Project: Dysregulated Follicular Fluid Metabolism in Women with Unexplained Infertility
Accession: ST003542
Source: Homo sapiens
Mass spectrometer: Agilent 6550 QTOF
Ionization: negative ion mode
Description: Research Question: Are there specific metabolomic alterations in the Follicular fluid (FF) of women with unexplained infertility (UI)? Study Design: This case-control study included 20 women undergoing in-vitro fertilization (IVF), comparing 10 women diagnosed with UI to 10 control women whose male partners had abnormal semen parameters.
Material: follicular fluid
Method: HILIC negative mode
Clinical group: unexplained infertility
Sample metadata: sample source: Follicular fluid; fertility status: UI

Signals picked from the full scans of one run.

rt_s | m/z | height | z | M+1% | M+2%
742 | 234.0049 | 4.6e2 | - | - | -
743 | 374.9921 | 1.0e3 | - | - | -
743 | 154.8688 | 7.5e2 | - | - | -
743 | 127.0029 | 7.1e2 | - | - | -
743 | 441.0157 | 6.9e2 | - | - | -
743 | 477.3211 | 3.9e2 | - | - | -
744 | 310.9987 | 1.0e3 | - | - | -
744 | 342.9976 | 9.4e2 | - | - | -
744 | 397.0074 | 9.2e2 | - | - | -
744 | 433.0691 | 7.5e2 | - | - | -
744 | 359.0988 | 7.3e2 | - | - | -
744 | 186.8728 | 4.3e2 | - | - | -
747 | 229.9952 | 1.0e3 | - | - | -
747 | 403.0082 | 9.2e2 | - | - | -
747 | 146.9868 | 8.6e2 | - | - | -
747 | 258.1345 | 8.1e2 | - | - | -
747 | 429.0110 | 6.6e2 | - | - | -
747 | 506.3248 | 6.2e2 | - | - | -
747 | 393.3015 | 6.1e2 | - | - | -
747 | 524.3015 | 5.7e2 | - | - | -
747 | 487.0223 | 4.5e2 | - | - | -
747 | 292.0147 | 4.0e2 | - | - | -
748 | 209.0041 | 1.1e3 | - | - | -
748 | 421.0107 | 9.2e2 | - | - | -
748 | 445.0127 | 8.6e2 | - | - | -
748 | 409.0078 | 7.9e2 | - | - | -
748 | 156.9930 | 7.7e2 | - | - | -
748 | 465.0168 | 7.1e2 | - | - | -
748 | 461.3308 | 4.9e2 | - | - | -
749 | 413.0068 | 1.0e3 | - | - | -
749 | 145.0122 | 7.8e2 | - | - | -
749 | 156.1025 | 6.8e2 | - | - | -
749 | 346.0904 | 6.6e2 | - | - | -
749 | 223.0983 | 5.7e2 | - | - | -
749 | 541.2677 | 5.7e2 | - | - | -
749 | 217.9937 | 4.8e2 | - | - | -
749 | 110.0254 | 4.3e2 | - | - | -
749 | 490.3621 | 3.6e2 | - | - | -
750 | 419.0061 | 1.0e3 | - | - | -
750 | 386.9971 | 9.6e2 | - | - | -
